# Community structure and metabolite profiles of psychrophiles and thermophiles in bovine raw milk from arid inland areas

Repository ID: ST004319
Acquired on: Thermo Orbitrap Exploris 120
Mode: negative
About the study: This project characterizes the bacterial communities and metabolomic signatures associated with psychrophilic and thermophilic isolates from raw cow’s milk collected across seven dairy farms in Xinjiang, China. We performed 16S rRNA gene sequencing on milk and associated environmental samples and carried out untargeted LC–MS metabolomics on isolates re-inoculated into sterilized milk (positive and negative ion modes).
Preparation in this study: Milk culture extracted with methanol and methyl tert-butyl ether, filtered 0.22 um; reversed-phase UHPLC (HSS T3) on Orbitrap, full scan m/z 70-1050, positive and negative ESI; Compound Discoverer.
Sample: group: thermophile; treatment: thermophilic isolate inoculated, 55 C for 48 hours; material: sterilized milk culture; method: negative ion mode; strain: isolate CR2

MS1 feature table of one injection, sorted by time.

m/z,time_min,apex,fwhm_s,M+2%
447.2193,6.76,2.1e5,8,-
482.3194,6.76,2.0e5,1,-
597.1575,6.76,1.6e5,8,-
446.2246,6.76,1.5e5,12,-
868.6458,6.76,1.4e5,9,-
730.5784,6.76,1.4e5,4,-
405.0900,6.76,1.3e5,10,-
931.7264,6.76,1.2e5,2,-
707.2822,6.76,1.1e5,3,-
112.9859,6.76,1.1e5,9,-
752.3755,6.76,1.0e5,12,-
647.3888,6.76,1.0e5,3,-
370.3415,6.76,2.8e5,14,-
731.4570,6.76,2.6e5,7,-
953.1946,6.76,2.5e5,3,-
830.3935,6.76,2.4e5,10,-
579.2466,6.76,2.4e5,2,-
927.6880,6.76,2.3e5,9,-
766.5404,6.76,2.2e5,11,-
587.3307,6.76,2.2e5,15,-
714.5099,6.76,2.1e5,20,-
601.5253,6.76,1.9e5,7,-
881.6540,6.76,1.9e5,9,-
828.5788,6.76,1.8e5,10,-
591.4646,6.76,1.7e5,5,-
811.5969,6.76,1.6e5,1,-
778.5636,6.76,1.6e5,5,-
459.2797,6.76,1.5e5,12,-
847.6477,6.76,1.3e5,13,-
256.2369,6.76,1.3e5,28,-
533.2289,6.76,1.2e5,3,-
520.1786,6.76,1.2e5,15,-
700.1704,6.76,1.1e5,5,-
805.4883,6.76,1.1e5,3,-
651.4120,6.76,1.1e5,2,-
116.0720,6.76,1.0e5,40,-
615.3986,6.77,2.5e5,8,-
637.2872,6.77,2.2e5,10,-
621.4356,6.77,2.0e5,11,-
788.5483,6.77,1.7e5,9,-
929.6908,6.77,1.7e5,10,-
940.7304,6.77,1.7e5,9,-
225.0621,6.77,1.7e5,100,-
914.7194,6.77,1.6e5,10,-
664.4226,6.77,1.4e5,22,-
860.6928,6.77,1.4e5,8,-
531.1194,6.77,1.3e5,7,-
313.2756,6.77,1.3e5,5,-
744.5553,6.77,1.2e5,4,-
619.2750,6.77,2.9e5,4,-
331.2683,6.77,2.2e5,8,-
225.1865,6.77,2.2e5,3,-
529.3343,6.77,2.0e5,8,-
530.3304,6.77,1.8e5,12,-
412.9672,6.77,1.5e5,14,-
820.5652,6.77,1.5e5,8,-
854.5931,6.77,1.4e5,7,-
505.3368,6.77,1.3e5,3,-
846.6797,6.77,1.3e5,10,-
958.7449,6.77,1.3e5,6,-
735.9824,6.77,1.2e5,2,-
727.5909,6.77,1.2e5,4,-
679.3856,6.77,2.8e5,34,-
648.4512,6.77,2.7e5,1,-
365.2701,6.77,2.5e5,5,-
724.4851,6.77,2.3e5,3,-
356.3259,6.77,2.2e5,21,-
584.3026,6.77,2.0e5,8,-
325.2180,6.77,2.0e5,2,-
718.6134,6.77,1.8e5,11,-
585.3029,6.77,1.5e5,3,-
714.1311,6.77,1.3e5,5,-
955.7229,6.77,1.3e5,7,-
736.5236,6.77,1.3e5,2,-
396.3935,6.77,1.0e5,7,-
712.6114,6.77,1.0e5,1,-
630.1743,6.78,2.0e5,25,-
649.4554,6.78,1.9e5,2,-
751.3346,6.78,1.5e5,1,-
919.2051,6.78,1.5e5,5,-
141.9241,6.78,1.3e5,5,-
327.0585,6.78,1.3e5,12,-
562.2260,6.78,1.2e5,15,-
462.0994,6.78,1.1e5,25,-
705.4734,6.78,1.1e5,1,-
814.3958,6.78,2.4e5,7,-
462.2330,6.78,2.0e5,2,-
700.4955,6.78,1.9e5,8,-
695.2577,6.78,1.6e5,1,-
688.4926,6.78,1.6e5,7,-
675.3555,6.78,1.1e5,21,-
706.4582,6.79,3.0e5,2,-
397.3695,6.79,2.5e5,19,-
902.5235,6.79,2.1e5,8,-
509.3322,6.79,2.1e5,2,-
713.4435,6.79,1.5e5,2,-
740.6429,6.79,1.4e5,10,-
719.2465,6.79,1.4e5,4,-
730.5788,6.79,1.3e5,2,-
406.3073,6.79,1.1e5,2,-
